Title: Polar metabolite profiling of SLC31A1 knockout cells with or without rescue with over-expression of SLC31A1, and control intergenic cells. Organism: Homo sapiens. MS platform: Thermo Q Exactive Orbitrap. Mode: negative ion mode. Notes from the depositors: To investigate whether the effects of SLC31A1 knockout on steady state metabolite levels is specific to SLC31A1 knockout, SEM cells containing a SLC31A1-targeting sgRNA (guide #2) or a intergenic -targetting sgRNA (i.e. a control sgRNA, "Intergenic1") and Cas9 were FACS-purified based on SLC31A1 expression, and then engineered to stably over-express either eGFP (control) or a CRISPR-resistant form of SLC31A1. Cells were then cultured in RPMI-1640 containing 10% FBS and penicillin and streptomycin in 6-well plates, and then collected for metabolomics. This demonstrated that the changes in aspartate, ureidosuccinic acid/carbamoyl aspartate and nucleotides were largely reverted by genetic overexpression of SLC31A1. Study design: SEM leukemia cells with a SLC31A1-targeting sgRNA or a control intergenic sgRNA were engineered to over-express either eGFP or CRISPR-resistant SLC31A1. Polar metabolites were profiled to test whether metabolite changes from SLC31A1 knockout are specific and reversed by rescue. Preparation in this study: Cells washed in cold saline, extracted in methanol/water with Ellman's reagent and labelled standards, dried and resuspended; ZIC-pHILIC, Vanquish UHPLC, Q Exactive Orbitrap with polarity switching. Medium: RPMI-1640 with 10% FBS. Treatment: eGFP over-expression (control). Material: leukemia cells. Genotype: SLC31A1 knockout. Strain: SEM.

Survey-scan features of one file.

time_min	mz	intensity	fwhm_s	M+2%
7.01	348.074	8.2e5	4	-
7.01	130.015	7.9e5	10	-
7.01	203.067	7.8e5	8	-
7.01	153.031	7.8e5	11	-
7.01	324.018	7.6e5	6	-
7.01	74.025	7.2e5	11	-
7.01	103.004	7.2e5	6	-
7.01	468.964	7.1e5	8	-
7.01	165.067	6.6e5	10	-
7.01	559.034	6.5e5	3	-
7.01	98.025	5.8e5	16	-
7.01	395.063	5.7e5	6	-
7.01	123.020	5.6e5	6	-
7.01	377.073	5.2e5	8	-
7.01	111.020	5.2e5	13	-
7.01	139.015	5.1e5	13	-
7.01	185.057	4.9e5	5	-
7.01	337.059	4.8e5	6	-
7.01	155.010	4.7e5	29	-
7.01	229.035	4.7e5	8	-
7.01	342.983	4.4e5	9	-
7.01	231.051	3.7e5	6	-
7.01	256.094	3.6e5	6	-
7.01	259.046	3.4e5	5	-
7.01	270.102	3.4e5	29	-
7.01	245.047	3.2e5	2	-
7.01	128.074	3.1e5	6	-
7.01	402.946	2.6e5	9	-
7.03	241.020	3.2e6	6	-
7.03	235.046	3.6e5	7	-
7.03	248.021	3.1e5	5	-
7.03	263.041	2.6e5	6	-
7.04	150.002	2.0e6	8	-
7.04	167.004	1.8e6	8	-
7.04	197.030	1.5e6	8	-
7.04	172.025	1.3e6	8	-
7.04	230.048	9.0e5	4	-
7.04	381.970	9.0e5	7	-
7.04	162.041	9.0e5	6	-
7.04	217.035	7.7e5	10	-
7.04	395.174	6.7e5	6	-
7.04	215.020	5.3e5	6	-
7.04	536.960	5.2e5	5	-
7.04	245.015	4.5e5	10	-
7.04	101.024	4.0e5	10	-
7.04	309.915	3.8e5	6	-
7.04	111.009	3.4e5	8	-
7.04	316.040	2.8e5	4	-
7.06	416.947	3.1e6	3	-
7.06	275.979	2.8e6	3	-
7.06	273.977	2.7e6	5	-
7.06	303.974	2.1e6	3	-
7.06	261.980	1.4e6	3	-
7.06	269.039	1.0e6	3	-
7.06	343.967	6.4e5	4	-
7.06	372.957	6.3e5	3	-
7.06	321.985	5.4e5	3	-
7.06	277.996	4.9e5	3	-
7.06	230.980	3.2e5	6	-
7.07	228.012	1.8e6	4	-
7.07	527.008	1.5e6	5	-
7.07	812.920	1.3e6	6	-
7.07	107.991	8.6e5	6	-
7.07	520.964	8.2e5	5	-
7.07	173.026	8.0e5	13	-
7.07	171.988	7.7e5	5	-
7.07	227.005	7.6e5	5	-
7.07	232.974	7.2e5	5	-
7.07	242.982	6.2e5	3	-
7.07	114.020	5.7e5	19	-
7.07	170.995	5.6e5	17	-
7.07	394.756	5.4e5	10	-
7.07	185.987	3.8e5	13	-
7.09	247.027	9.0e5	12	-
7.09	534.994	5.5e5	7	-
7.09	277.037	2.3e6	10	-
7.09	304.048	5.4e5	13	-
7.09	276.041	5.0e5	8	-
7.09	251.997	4.6e5	10	-
7.09	630.983	3.6e5	5	-
7.11	296.476	5.2e5	10	-
7.12	363.038	2.6e6	11	-
7.12	554.984	1.6e6	6	-
7.12	101.005	7.2e5	8	-
7.12	553.987	3.2e5	6	-
7.12	161.002	3.1e5	6	-
7.14	557.985	9.2e5	12	-
7.14	660.956	8.9e5	14	34
7.14	333.028	5.9e5	12	-
7.14	525.010	3.8e5	8	-
7.14	283.264	3.2e5	88	-
7.15	270.006	5.8e5	8	-
7.15	391.994	4.6e5	12	-
7.15	659.960	3.0e5	12	-
7.17	427.000	6.3e5	8	-
7.17	345.008	5.0e5	6	-
7.17	162.012	3.5e6	11	-
7.17	71.014	3.2e6	13	-
7.17	174.041	1.7e6	24	-
7.17	259.027	1.5e6	11	-
7.17	246.014	1.3e6	8	-
7.17	163.013	9.0e5	11	-
7.17	117.075	7.2e5	14	-
7.17	362.042	6.8e5	11	-
7.17	442.959	6.6e5	6	-
7.17	107.036	6.3e5	6	-
7.17	321.018	4.7e5	11	-
7.17	379.006	4.1e5	6	-
7.17	226.018	3.9e5	5	-
7.17	558.978	3.7e5	13	-
7.17	94.030	3.6e5	11	-
7.17	215.067	3.0e5	22	-
7.17	123.009	2.9e5	24	-
7.19	342.960	5.0e5	13	-
7.20	387.821	2.1e6	12	48
7.20	192.051	1.7e6	14	-
7.20	215.838	1.1e6	11	-
7.20	324.029	8.8e5	8	-
7.20	316.739	5.5e5	8	-
7.20	217.836	5.0e5	11	-
7.20	362.054	4.6e5	10	-
7.20	327.959	3.7e5	13	-
7.20	364.042	3.4e5	10	-
7.20	157.123	2.9e5	24	-
7.20	121.082	2.8e5	10	-
7.20	88.988	2.7e5	19	-
7.22	330.027	2.7e5	9	-
7.23	305.032	3.6e6	13	2
7.23	304.036	1.1e6	10	-
7.23	228.013	9.1e5	4	-
7.23	273.977	8.9e5	3	-
7.23	303.974	8.7e5	4	-
7.23	275.979	8.4e5	4	-
7.23	269.039	7.5e5	4	-
7.23	122.025	6.7e5	260	-
7.23	261.980	6.1e5	4	-
7.23	522.877	4.5e5	8	-
7.23	216.992	3.6e5	24	-
7.23	153.992	3.5e5	8	-
7.23	394.916	3.4e5	5	-
7.23	301.011	2.9e5	4	-
7.23	227.005	2.8e5	5	-
7.25	556.982	3.5e6	13	-
7.25	351.979	6.2e5	4	-
7.25	361.023	5.0e5	10	-
7.25	277.996	4.8e5	4	-
7.25	103.004	2.1e6	10	-
7.25	151.026	9.2e5	11	-
7.25	179.056	4.2e5	16	-
7.25	198.004	2.8e5	13	-
7.28	359.974	3.0e5	8	-
7.28	170.009	2.8e5	8	-
7.28	173.009	2.7e5	8	-
7.30	360.971	9.1e5	12	-
7.30	341.044	6.2e5	6	-
7.31	204.051	3.0e6	11	-
7.31	191.020	2.5e6	11	-
7.31	129.019	2.0e6	11	-
7.31	80.965	1.7e6	86	-
7.31	181.025	1.1e6	14	-
7.31	333.058	1.1e6	7	-
7.31	109.041	6.1e5	14	-
7.31	185.057	4.5e5	14	-
7.31	101.024	4.5e5	13	-
7.31	294.179	3.0e5	63	-
7.31	112.999	2.8e5	61	-
7.32	290.032	1.4e6	14	-
7.33	233.030	3.7e6	7	-
7.33	298.003	2.5e6	17	-
7.33	127.051	8.6e5	21	-
7.33	86.025	4.0e5	21	-
7.33	187.097	3.6e5	22	-
7.33	372.971	2.8e5	10	-
7.35	294.994	6.4e5	7	-
7.36	291.025	4.2e5	15	-
7.36	154.947	3.6e5	13	-
7.36	586.993	2.9e5	11	-
7.36	125.036	2.8e5	14	-
7.38	548.969	1.9e6	10	-
7.39	274.000	3.7e6	3	-
7.39	812.920	3.0e6	6	-
7.39	196.979	3.0e6	6	-
7.39	261.980	2.8e6	3	-
7.39	758.966	2.7e6	6	-
7.39	269.039	2.1e6	3	-
7.39	98.743	2.0e6	6	-
7.39	232.974	1.9e6	6	-
7.39	321.001	1.8e6	3	-
7.39	366.986	1.8e6	3	-
7.39	321.985	1.7e6	3	-
7.39	363.038	1.7e6	3	-
7.39	87.885	1.6e6	11	-
7.39	277.996	1.6e6	3	-
7.39	227.005	1.4e6	5	-
7.39	242.982	1.2e6	3	-
7.39	394.756	1.2e6	5	-
7.39	87.883	1.1e6	11	-
7.39	95.980	1.1e6	21	-
7.39	205.986	1.0e6	5	-
7.39	259.026	1.0e6	3	-
